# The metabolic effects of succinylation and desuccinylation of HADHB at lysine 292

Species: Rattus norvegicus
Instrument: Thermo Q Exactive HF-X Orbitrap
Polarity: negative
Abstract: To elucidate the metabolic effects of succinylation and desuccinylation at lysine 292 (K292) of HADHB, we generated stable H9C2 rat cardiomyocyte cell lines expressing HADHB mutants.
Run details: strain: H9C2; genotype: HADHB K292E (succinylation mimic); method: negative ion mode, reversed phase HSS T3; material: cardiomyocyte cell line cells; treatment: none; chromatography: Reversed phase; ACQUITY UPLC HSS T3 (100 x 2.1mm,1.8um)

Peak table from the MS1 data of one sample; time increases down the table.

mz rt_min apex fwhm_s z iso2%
437.2647 6.88 9.8e5 4 - -
167.0194 6.88 9.1e5 5 - -
501.0684 6.88 8.8e5 5 - -
885.5499 6.88 7.4e5 10 - -
520.2671 6.88 6.7e5 15 - -
357.2636 6.88 6.6e5 5 - -
157.0608 6.88 5.1e5 10 - -
100.0030 6.88 4.9e5 4 - -
243.1952 6.89 2.2e6 7 - -
259.1909 6.89 1.5e6 4 - -
305.1892 6.89 8.8e5 4 - -
136.0505 6.89 8.7e5 21 - -
247.1703 6.90 4.6e6 5 - -
280.9831 6.90 2.5e6 53 - -
568.2653 6.90 1.7e6 13 - -
194.9876 6.90 9.2e5 40 - -
84.9896 6.90 7.6e5 28 - -
226.9960 6.90 6.8e5 7 - -
435.0010 6.90 6.2e5 19 - -
344.9779 6.91 3.1e6 51 - -
283.2339 6.91 1.7e6 7 - -
325.2385 6.91 1.5e6 10 - -
506.3237 6.91 1.3e6 9 - -
544.2654 6.91 9.9e5 17 - -
95.0239 6.91 8.8e5 16 - -
269.2469 6.91 8.5e5 16 - -
738.5041 6.91 8.4e5 11 - -
308.1942 6.91 8.0e5 4 - -
701.5279 6.91 6.9e5 20 - -
352.8928 6.91 6.8e5 8 - -
343.1692 6.93 3.9e6 5 1 -
379.3144 6.93 3.8e6 4 - -
380.3190 6.93 2.4e6 4 - -
357.0121 6.93 2.4e6 5 - -
567.5316 6.93 1.7e6 6 - -
333.1700 6.93 1.2e6 4 - -
377.0399 6.93 9.7e5 3 - -
499.3319 6.93 8.0e5 6 - -
339.2531 6.93 7.6e5 20 - -
93.2603 6.93 7.5e5 3 - -
365.2665 6.93 7.5e5 14 - -
109.0697 6.93 7.3e5 4 - -
269.0875 6.93 7.1e5 7 - -
299.2581 6.93 6.8e5 4 - -
104.9463 6.93 6.3e5 13 - -
765.5301 6.93 5.9e5 10 - -
263.1501 6.93 5.4e5 3 - -
433.0639 6.94 4.1e6 5 1 25
343.2849 6.94 2.0e6 9 - -
409.0221 6.94 1.5e6 5 - -
137.0345 6.94 5.3e5 10 - -
109.0831 6.94 4.6e5 5 - -
277.1446 6.95 2.5e6 5 - -
251.0595 6.95 2.4e6 4 - -
307.1208 6.95 2.2e6 5 - -
393.3357 6.95 1.8e6 7 - -
395.2892 6.95 1.1e6 6 - -
439.2981 6.95 9.6e5 5 - -
432.3099 6.95 6.5e5 6 - -
230.1539 6.96 3.1e6 4 1 -
371.0640 6.96 2.5e6 10 - -
337.1319 6.96 1.0e6 4 - -
230.9855 6.96 8.0e5 54 - -
291.1613 6.96 7.2e5 27 - -
725.5351 6.96 6.1e5 5 - -
619.2859 6.98 5.3e6 12 1 -
306.2208 6.98 4.9e6 4 - -
510.9962 6.98 1.9e6 11 1 -
308.2171 6.98 1.6e6 4 - -
179.0341 6.98 1.1e6 12 - -
372.0664 6.98 1.0e6 10 - -
463.2824 6.98 1.0e6 13 - -
700.5318 6.98 9.9e5 7 - -
300.1992 6.98 9.6e5 16 - -
409.2717 6.98 9.1e5 18 - -
549.3649 6.98 8.1e5 8 - -
243.0617 6.98 7.1e5 11 - -
333.2190 6.98 7.1e5 6 - -
770.4997 6.98 6.1e5 11 - -
464.2795 6.98 5.3e5 10 - -
89.0269 6.98 4.4e5 8 - -
171.0401 6.98 4.1e5 9 - -
148.9924 6.99 3.4e6 18 - -
137.8909 6.99 2.3e6 13 - -
771.5124 6.99 2.0e6 42 - -
223.1692 6.99 1.7e6 7 - -
144.9905 6.99 9.2e5 30 - -
617.0827 6.99 8.8e5 12 1 -
126.9036 6.99 4.3e5 15 - -
267.1423 7.00 2.1e6 9 - -
411.1490 7.00 7.9e5 4 - -
152.0340 7.00 3.7e5 4 - -
235.1693 7.01 5.3e6 4 1 -
309.2783 7.01 2.7e6 10 1 -
466.2951 7.01 1.4e6 6 1 -
325.3108 7.01 1.2e6 13 - -
114.0185 7.01 6.3e5 11 - -
449.1345 7.01 5.6e5 5 - -
135.0037 7.01 4.9e5 4 - -
159.0289 7.01 4.3e5 7 - -
